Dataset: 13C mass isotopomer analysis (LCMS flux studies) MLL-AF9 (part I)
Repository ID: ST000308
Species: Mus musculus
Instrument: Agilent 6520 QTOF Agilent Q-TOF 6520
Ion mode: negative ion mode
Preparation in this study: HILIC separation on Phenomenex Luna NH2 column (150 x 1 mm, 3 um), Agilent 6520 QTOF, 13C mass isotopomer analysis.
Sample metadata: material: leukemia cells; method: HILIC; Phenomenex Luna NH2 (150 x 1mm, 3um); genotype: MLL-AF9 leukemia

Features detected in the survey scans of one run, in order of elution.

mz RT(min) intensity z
707.773 16.48 1.5e3 -
831.905 16.50 2.7e3 3
999.281 16.50 2.5e3 -
255.231 16.50 2.5e3 -
995.885 16.50 2.4e3 -
996.287 16.50 1.9e3 -
999.481 16.50 1.8e3 -
707.916 16.50 1.5e3 -
708.204 16.50 1.4e3 -
999.677 16.50 1.3e3 -
996.483 16.50 1.3e3 -
999.074 16.52 2.4e3 -
170.896 16.53 2.4e3 -
998.880 16.53 1.9e3 1
291.080 16.58 2.5e3 -
374.148 16.58 1.5e3 -
275.087 16.63 5.1e3 -
243.061 16.63 2.5e3 -
205.036 16.63 2.3e3 -
346.119 16.63 2.2e3 -
272.086 16.63 1.6e3 -
146.044 16.63 1.5e3 -
360.137 16.65 3.3e3 -
379.050 16.65 2.5e3 2
185.055 16.65 1.7e3 -
361.130 16.65 1.5e3 -
132.029 16.67 3.2e3 -
318.097 16.67 2.7e3 -
113.034 16.67 2.5e3 -
233.922 16.67 1.3e3 -
143.106 16.68 1.5e3 -
210.931 16.70 2.0e3 -
170.899 16.70 1.7e3 -
304.081 16.72 2.6e3 -
482.008 16.72 1.9e3 -
460.026 16.72 1.6e3 -
437.980 16.72 1.4e3 -
440.026 16.73 5.8e3 1
400.005 16.73 2.6e3 -
384.031 16.73 2.5e3 -
435.979 16.75 3.7e3 -
420.008 16.75 3.3e3 1
286.910 16.75 2.2e3 -
497.982 16.75 2.1e3 -
725.107 16.75 1.7e3 -
155.045 16.77 2.1e3 -
437.974 16.77 1.7e3 -
246.060 16.80 1.9e3 -
168.037 16.80 1.9e3 -
210.930 16.80 1.8e3 -
259.127 16.80 1.2e3 -
262.056 16.82 3.2e3 -
327.028 16.82 1.6e3 -
208.933 16.83 4.4e3 -
274.056 16.83 1.9e3 -
388.132 16.83 1.4e3 -
444.132 16.83 1.4e3 -
244.046 16.83 1.3e3 -
247.042 16.85 5.4e3 -
249.034 16.85 3.0e3 -
781.326 16.85 1.8e3 2
319.081 16.85 1.5e3 -
380.906 16.85 1.5e3 -
442.135 16.87 2.0e3 -
513.289 16.90 1.4e3 -
154.996 16.93 2.2e3 -
425.088 16.95 3.1e3 1
425.018 16.95 2.4e3 -
445.014 16.95 1.9e3 -
85.029 16.97 4.1e3 -
384.995 16.97 4.1e3 1
372.971 16.97 2.7e3 -
410.082 16.97 2.0e3 -
420.969 16.97 2.0e3 -
369.020 16.97 1.5e3 -
87.008 16.98 3.4e3 -
353.002 16.98 1.4e3 -
115.075 17.02 1.5e3 -
661.068 17.02 1.4e3 -
206.034 17.03 1.6e3 -
661.074 17.03 1.3e3 -
82.065 17.05 4.2e3 -
170.045 17.05 3.1e3 -
663.047 17.05 2.0e3 1
230.012 17.05 1.3e3 -
424.096 17.05 1.3e3 -
444.237 17.07 1.3e3 -
249.028 17.08 4.1e3 -
160.042 17.08 2.4e3 -
314.903 17.13 1.8e3 1
290.965 17.13 1.7e3 -
214.911 17.13 1.2e3 -
131.034 17.15 4.8e3 -
519.109 17.15 2.5e3 -
189.039 17.15 1.9e3 -
501.266 17.15 1.7e3 -
621.035 17.17 4.8e3 1
133.013 17.17 1.5e3 -
234.918 17.17 1.4e3 -
670.222 17.17 1.3e3 -
